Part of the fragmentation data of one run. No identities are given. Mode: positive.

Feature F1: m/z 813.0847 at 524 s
>15%: [813.0869	811.1083	737.5071	679.4583	563.3763	505.3304	447.2953	389.2587	273.1886	215.1437	175.1328	117.0895]
<15%: [811.5429	810.6200	796.5402	795.5575	680.4637	622.4250	621.4114	331.2087	291.2162	244.1645	233.1745	186.1221	108.0830	101.0949	99.0820	87.0415]

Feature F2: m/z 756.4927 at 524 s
>15%: [756.4940	754.5164	754.0173	337.1043	87.0424]
<15%: [753.5999	753.5595	753.5125	753.4742	752.5466	733.9987	733.4863	598.5365	533.3225	515.3223	365.1402	339.1150	338.1096	316.1986	258.1604	233.1810	229.1373	215.1378	203.1286	200.1255	117.0886	115.0750	99.0772]

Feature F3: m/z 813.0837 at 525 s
>15%: [813.0836	810.6036	795.5474	737.5015	679.4572	621.4155	563.3762	505.3346	447.2940	389.2535	233.1755	175.1313	117.0893]
<15%: [811.5234	811.1160	809.5853	564.3771	561.3677	360.2537	331.2258	273.1900	244.1641	215.1464	186.1243	157.1229	157.1022	115.0730	99.0805]

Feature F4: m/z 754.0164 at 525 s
>15%: [754.0167	751.5630	751.5311	338.1068	337.1024	87.0434]
<15%: [752.0529	751.6804	750.5010	734.5150	733.9940	733.4948	720.4703	661.4418	603.4037	573.3616	441.2937	369.2323	365.1296	341.1909	261.1802	233.1716	203.1279	200.1207	186.1091	175.1311	145.0846	117.0921]

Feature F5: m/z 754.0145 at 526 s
>15%: [754.0161	751.5452	337.1042	87.0427]
<15%: [752.4584	752.0449	751.0321	750.5352	734.4918	733.4868	719.5111	710.4903	441.2878	399.2338	365.1267	357.1845	338.1044	332.2310	326.2488	258.1639	204.1535	203.1196	161.1283	145.0869	117.0891	99.0799	88.0457	81.0300]

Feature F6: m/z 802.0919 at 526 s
>15%: [795.5472	738.5009	737.4972	679.4607	621.4186	563.3831	505.3357	447.2898	389.2495	360.2505	331.2265	302.2079	273.1860	244.1661	233.1731	215.1454	186.1238	175.1320	157.1198	117.0899	115.0748	101.0947	99.0791	81.0305]
<15%: [800.5333	291.2168	159.1370	87.0426]

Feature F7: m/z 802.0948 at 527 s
>15%: [795.5404	737.5034	679.4581	621.4224	564.3813	563.3792	505.3340	503.3213	447.2913	389.2521	331.2274	302.2048	291.2176	273.1873	244.1655	233.1738	215.1446	186.1240	175.1318	159.1360	157.1210	157.1042	117.0900	115.0739	101.0951	99.0789	87.0419	81.0314]

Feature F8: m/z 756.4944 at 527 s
>15%: [756.4937	754.5181	754.0131	337.1038	87.0429]
<15%: [754.9403	754.8356	753.4408	752.5255	734.0073	733.4794	598.5405	592.4628	580.5272	531.3337	517.3867	475.2973	365.1371	338.1070	287.1824	258.1626	244.1655	229.1423	203.1280	200.1204	175.1302	117.0944	81.0312]

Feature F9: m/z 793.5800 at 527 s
>15%: [791.5626	349.2604	291.2161	262.1957	233.1747	204.1545	175.1327	166.1246	157.1215	137.1051	117.0898	115.0741	108.0848	101.0953	99.0790	87.0428]
<15%: [790.5557	541.3926	483.3465	425.3087	407.3038	378.2810	367.2690	320.2362	234.1750	195.1465	176.1347	159.1360]

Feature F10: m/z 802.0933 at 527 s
>15%: [800.5414	795.5414	737.5036	679.4589	621.4189	563.3782	505.3342	503.3218	447.2935	389.2507	331.2208	313.2036	302.2072	273.1870	244.1651	233.1753	215.1455	186.1234	175.1321	159.1361	157.1217	117.0903	115.0741	101.0945	99.0796	87.0428	81.0304]
<15%: [506.3390]

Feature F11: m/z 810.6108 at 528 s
>15%: [810.6094	804.5750	795.5429	737.5063	679.4564	621.4182	619.3993	564.3793	563.3758	505.3354	447.2942	389.2531	360.2536	331.2272	302.2068	273.1849	244.1654	233.1710	215.1447	186.1232	175.1330	157.1206	117.0901	115.0743	101.0948	99.0787	87.0429	81.0291]

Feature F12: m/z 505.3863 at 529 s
>15%: [505.3873	503.2837]
<15%: [503.3863	503.3476	503.1624	502.3794	502.2364	493.4323	484.4228	458.2751	422.3534	409.1068	407.3314	365.1153	331.1201	308.9731	293.0508	281.3080	264.2799	202.0949	195.0901	190.8762	189.1379	139.0728	125.1310	97.1041	95.0838	81.0322]

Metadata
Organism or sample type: Homo sapiens
MS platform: maXis
Preparation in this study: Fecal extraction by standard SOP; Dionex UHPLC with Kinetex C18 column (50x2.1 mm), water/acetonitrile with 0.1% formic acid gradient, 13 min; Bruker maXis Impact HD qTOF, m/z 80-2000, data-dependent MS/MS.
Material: feces
Study: Danone fermentation study
Tags: fecal, fermentation, fermented foods
